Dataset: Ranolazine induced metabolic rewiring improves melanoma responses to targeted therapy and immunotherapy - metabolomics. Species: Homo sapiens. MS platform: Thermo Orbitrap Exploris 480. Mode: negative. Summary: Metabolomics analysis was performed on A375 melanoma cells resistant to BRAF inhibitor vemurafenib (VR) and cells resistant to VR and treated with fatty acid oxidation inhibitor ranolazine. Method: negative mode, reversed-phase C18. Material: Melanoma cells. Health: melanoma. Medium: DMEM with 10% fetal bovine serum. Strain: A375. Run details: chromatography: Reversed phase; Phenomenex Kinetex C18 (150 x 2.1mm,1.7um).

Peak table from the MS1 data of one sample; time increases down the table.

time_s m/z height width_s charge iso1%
45 731.992 3.1e5 3 - -
45 628.983 2.7e5 2 - -
45 746.986 2.6e5 5 - -
45 792.971 2.6e5 5 - -
45 750.980 2.4e5 4 - -
45 587.982 2.3e5 3 - -
45 698.978 2.3e5 2 - -
45 550.949 1.9e5 7 - -
45 567.028 1.7e5 2 - -
45 777.966 1.7e5 5 - -
45 705.986 1.7e5 4 - -
45 691.492 1.7e5 4 - -
45 722.967 1.4e5 3 - -
45 928.925 1.4e5 4 - -
45 846.979 1.3e5 5 - -
45 658.976 1.3e5 4 - -
45 673.974 1.3e5 4 - -
45 649.947 1.2e5 4 - -
46 762.961 5.4e5 5 - -
46 360.990 5.2e5 6 - -
46 615.995 4.4e5 4 - -
46 697.998 4.0e5 4 - -
46 577.010 3.9e5 7 - -
46 754.974 3.7e5 5 - -
46 668.977 3.3e5 3 1 41
46 586.974 3.1e5 4 - -
46 765.985 2.4e5 7 - -
46 683.982 2.4e5 5 - -
46 613.960 2.4e5 4 - -
46 813.995 2.2e5 5 - -
46 657.499 2.1e5 2 - -
46 650.968 1.9e5 2 - -
46 739.980 1.9e5 4 1 76
46 821.982 1.9e5 2 1 60
46 171.139 1.8e5 55 - -
46 717.966 1.8e5 3 - -
46 847.987 1.7e5 3 - -
46 616.975 1.7e5 3 - -
46 649.029 1.7e5 6 - -
46 553.012 1.7e5 5 - -
46 601.979 1.6e5 6 - -
46 758.967 1.5e5 4 - -
46 606.999 1.5e5 3 - -
46 294.094 1.4e5 2 - -
46 731.033 1.4e5 6 - -
46 385.008 1.4e5 4 - -
46 966.959 1.4e5 5 - -
46 165.028 1.3e5 7 - -
46 609.489 1.3e5 4 - -
46 814.975 1.3e5 5 - -
46 703.472 1.3e5 4 - -
46 546.980 1.2e5 5 - -
46 562.936 1.1e5 5 - -
46 729.976 1.1e5 4 - -
46 812.933 1.1e5 3 - -
46 209.008 8.5e4 3 - -
46 650.991 8.3e4 2 - -
46 743.973 3.9e5 3 - -
46 709.979 3.1e5 4 - -
46 627.976 3.0e5 3 - -
46 493.994 3.0e5 5 - -
46 912.951 2.7e5 5 - -
46 764.977 2.7e5 5 - -
46 567.986 2.7e5 3 - -
46 780.000 2.7e5 2 - -
46 874.973 2.5e5 4 - -
46 710.969 2.5e5 5 - -
46 695.963 2.2e5 4 - -
46 885.965 2.1e5 2 - -
46 789.946 1.9e5 3 - -
46 127.038 1.8e5 9 - -
46 635.013 1.6e5 5 - -
46 648.951 1.6e5 4 - -
46 643.483 1.6e5 4 2 122
46 616.497 1.4e5 3 - -
46 952.943 1.3e5 4 - -
46 623.982 1.3e5 4 - -
46 826.955 1.3e5 1 - -
46 458.100 1.2e5 1 - -
46 347.020 1.1e5 2 - -
46 580.468 1.1e5 4 - -
46 845.968 1.1e5 4 - -
46 674.929 9.3e4 2 - -
46 676.992 8.7e4 2 - -
46 862.984 8.5e4 2 - -
46 876.969 7.8e4 4 - -
46 227.399 6.6e5 4 - -
46 590.968 5.4e5 6 - -
46 702.969 3.6e5 2 - -
46 620.966 2.9e5 4 1 42
46 784.975 2.2e5 5 - -
46 791.982 1.8e5 4 - -
46 871.948 1.5e5 2 - -
46 636.969 1.3e5 3 - -
46 845.944 1.1e5 2 - -
46 562.993 1.1e5 5 - -
46 672.944 8.9e4 5 - -
46 73.000 8.2e4 3 - -
46 428.022 4.3e5 5 - -
46 628.966 2.9e5 7 - -
46 681.964 2.8e5 4 - -
46 572.959 1.9e5 3 - -
46 669.479 1.9e5 2 2 72
46 606.971 1.6e5 4 - -
46 770.948 1.6e5 3 - -
46 788.937 1.6e5 5 - -
46 866.977 1.6e5 3 - -
46 942.941 1.5e5 3 - -
46 594.990 1.5e5 5 - -
46 633.956 1.3e5 4 - -
46 870.941 1.3e5 6 - -
46 744.474 1.3e5 2 - -
46 838.935 1.1e5 2 - -
46 227.101 9.3e4 5 - -
47 672.971 4.7e5 6 - -
47 346.019 3.8e5 6 - -
47 661.970 3.8e5 5 - -
47 524.996 3.7e5 6 - -
47 778.992 3.5e5 5 - -
47 926.967 3.4e5 6 - -
47 884.956 2.6e5 4 - -
47 669.956 2.6e5 4 - -
47 113.993 2.5e5 8 - -
47 654.961 2.3e5 4 1 54
47 640.964 2.1e5 4 - -
47 688.973 2.1e5 3 - -
47 510.980 1.9e5 6 - -
47 657.976 1.9e5 5 - -
47 639.956 1.7e5 3 - -
47 703.951 1.6e5 2 - -
47 794.966 1.5e5 6 - -
47 676.964 1.4e5 5 - -
47 715.959 1.3e5 4 - -
47 662.472 1.3e5 2 - -
47 832.984 1.1e5 4 - -
47 919.959 1.1e5 2 - -
47 890.940 1.1e5 2 - -
47 816.931 9.6e4 6 - -
47 696.989 5.0e5 4 - -
47 844.964 4.0e5 4 - -
47 748.945 3.6e5 5 - -
47 576.952 3.3e5 7 - -
47 802.954 2.8e5 4 1 48
47 720.950 2.6e5 5 1 66
47 647.972 2.4e5 4 - -
47 712.963 2.3e5 3 - -
47 860.995 2.3e5 4 - -
47 736.964 2.1e5 4 - -
47 565.969 1.9e5 3 - -
47 849.937 1.8e5 2 - -
47 587.953 1.6e5 4 - -
47 566.948 1.3e5 4 - -
47 860.938 1.3e5 4 - -
47 698.948 1.2e5 6 - -
47 780.951 1.1e5 4 - -
47 606.941 9.7e4 2 - -
47 602.976 9.0e4 2 - -
47 830.949 3.5e5 5 - -
47 398.988 2.9e5 8 - -
47 143.108 2.4e5 52 - -
47 635.962 2.2e5 4 - -
47 689.953 1.8e5 2 - -
47 707.944 1.7e5 4 - -
47 397.975 1.4e5 5 - -
47 846.922 1.3e5 3 - -
47 668.958 1.2e5 6 - -
47 950.928 1.2e5 5 - -
47 579.966 3.2e5 4 - -
47 682.974 3.1e5 6 - -
47 673.950 2.4e5 4 1 49
47 548.957 2.0e5 6 - -
47 545.973 1.9e5 4 - -
47 786.922 1.8e5 4 - -
47 662.949 1.6e5 3 - -
47 686.938 1.5e5 3 - -
47 536.932 1.3e5 4 - -
47 568.965 1.2e5 2 - -
47 621.470 1.2e5 3 - -
47 756.932 1.2e5 3 - -
48 680.958 6.0e5 5 - -
48 598.955 5.5e5 5 1 51
48 466.954 2.0e5 6 - -
48 594.961 1.8e5 2 1 57
48 767.935 1.4e5 3 - -
48 633.928 1.1e5 2 - -
48 734.948 8.3e4 2 - -
48 429.023 8.2e4 3 - -
48 600.971 5.2e5 6 - -
48 442.993 5.0e5 8 - -
48 508.964 5.0e5 5 - -
48 546.962 3.8e5 8 - -
48 426.961 3.4e5 6 - -
48 630.960 2.8e5 6 - -
48 428.977 2.5e5 7 - -
48 494.949 2.3e5 8 - -
48 704.919 1.8e5 4 - -
48 696.932 1.7e5 5 - -
48 412.946 1.7e5 8 - -
48 182.013 1.5e5 11 - -
48 778.934 1.4e5 3 - -
